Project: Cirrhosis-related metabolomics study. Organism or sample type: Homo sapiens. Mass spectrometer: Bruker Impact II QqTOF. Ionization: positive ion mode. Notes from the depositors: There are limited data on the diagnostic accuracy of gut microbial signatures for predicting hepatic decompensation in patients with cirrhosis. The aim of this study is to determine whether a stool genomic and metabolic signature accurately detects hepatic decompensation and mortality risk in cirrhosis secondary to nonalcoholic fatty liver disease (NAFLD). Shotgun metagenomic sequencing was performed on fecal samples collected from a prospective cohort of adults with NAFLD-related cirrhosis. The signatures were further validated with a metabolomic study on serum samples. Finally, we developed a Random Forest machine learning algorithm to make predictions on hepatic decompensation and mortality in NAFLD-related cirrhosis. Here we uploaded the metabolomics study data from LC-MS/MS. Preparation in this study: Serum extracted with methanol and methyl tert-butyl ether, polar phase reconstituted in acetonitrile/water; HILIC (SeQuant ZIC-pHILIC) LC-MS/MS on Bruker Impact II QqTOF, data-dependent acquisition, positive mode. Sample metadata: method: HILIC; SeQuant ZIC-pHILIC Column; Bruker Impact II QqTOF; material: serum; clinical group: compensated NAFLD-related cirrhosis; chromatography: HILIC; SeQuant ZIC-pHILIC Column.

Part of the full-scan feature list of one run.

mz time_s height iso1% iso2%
158.087 410 4.9e2 - -
659.382 413 1.0e3 - -
477.286 413 8.6e2 - -
144.106 413 8.3e2 - -
626.897 413 8.1e2 - -
691.951 413 8.1e2 91 -
629.413 413 7.7e2 - -
162.081 413 7.0e2 - -
683.937 413 5.8e2 - -
747.479 416 7.6e2 64 -
538.830 416 6.3e2 - -
705.955 416 5.4e2 - -
676.431 416 5.2e2 - -
685.445 416 5.2e2 - -
114.060 419 1.3e3 - -
228.203 419 1.0e3 - -
456.318 419 9.0e2 - -
641.904 419 5.9e2 - -
483.298 419 5.7e2 - -
79.079 419 5.7e2 - -
748.990 419 5.4e2 - -
707.433 423 5.9e2 - -
133.055 423 5.5e2 - -
121.032 425 7.5e2 - -
497.307 427 1.9e3 - -
115.055 428 9.3e2 - -
458.210 428 7.1e2 - -
521.304 428 6.0e2 - -
499.322 430 1.0e3 - -
118.020 430 6.3e2 - -
498.311 430 9.7e2 - -
519.293 432 1.8e3 31 -
137.032 432 6.7e2 - -
742.485 433 1.3e3 - -
935.629 433 4.3e2 - -
188.076 435 1.5e3 - -
955.600 435 5.6e2 - -
337.278 435 5.2e2 - -
199.088 438 1.7e3 - -
181.078 438 1.2e3 - -
